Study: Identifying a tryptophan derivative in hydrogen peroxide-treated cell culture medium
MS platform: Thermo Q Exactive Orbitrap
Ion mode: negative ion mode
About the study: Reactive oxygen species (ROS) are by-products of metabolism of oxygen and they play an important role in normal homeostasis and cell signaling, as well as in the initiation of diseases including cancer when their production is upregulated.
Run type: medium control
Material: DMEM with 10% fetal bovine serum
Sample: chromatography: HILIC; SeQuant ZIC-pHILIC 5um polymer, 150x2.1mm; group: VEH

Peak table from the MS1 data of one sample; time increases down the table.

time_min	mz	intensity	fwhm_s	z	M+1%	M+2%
11.68	138.047	1.3e5	14	-	-	-
11.68	139.044	6.2e4	14	-	-	-
11.68	159.022	5.5e4	13	-	-	-
11.68	119.029	4.3e4	14	-	-	-
11.68	118.013	3.1e4	17	-	-	-
11.68	115.022	2.5e4	12	-	-	-
11.68	155.015	2.5e4	9	-	-	-
11.68	176.023	2.1e4	10	-	-	-
11.71	308.057	1.4e5	10	-	-	-
11.71	161.045	1.1e5	23	-	-	-
11.71	354.073	1.0e5	13	-	-	-
11.71	397.115	9.8e4	12	-	-	-
11.71	134.008	6.4e4	16	-	-	-
11.71	309.054	5.7e4	10	-	-	-
11.71	306.051	5.1e4	10	-	-	-
11.71	304.044	4.5e4	7	-	-	-
11.71	114.019	4.1e4	18	-	-	-
11.71	257.091	3.7e4	13	-	-	-
11.71	135.011	3.6e4	13	-	-	-
11.71	211.001	3.0e4	16	-	-	-
11.71	307.054	2.8e4	8	-	-	-
11.71	305.047	2.5e4	8	-	-	-
11.71	195.029	2.1e4	8	-	-	-
11.73	192.988	8.0e4	12	-	-	-
11.73	236.030	7.1e4	10	-	-	-
11.73	386.063	6.6e4	9	-	-	-
11.73	140.011	2.6e4	10	-	-	-
11.73	220.178	2.5e4	233	-	-	-
11.73	189.040	2.5e4	15	-	-	-
11.73	234.002	2.1e4	12	-	-	-
11.75	181.013	1.1e5	13	-	-	-
11.75	343.020	4.9e4	12	-	-	-
11.75	310.009	4.1e4	12	-	-	-
11.75	193.014	2.9e4	12	-	-	-
11.78	77.027	7.7e4	13	-	-	-
11.78	104.015	7.3e4	9	-	-	-
11.78	94.963	6.9e4	12	-	-	-
11.78	299.113	5.6e4	12	-	-	-
11.78	74.012	2.9e4	12	-	-	-
11.78	74.035	2.3e4	9	-	-	-
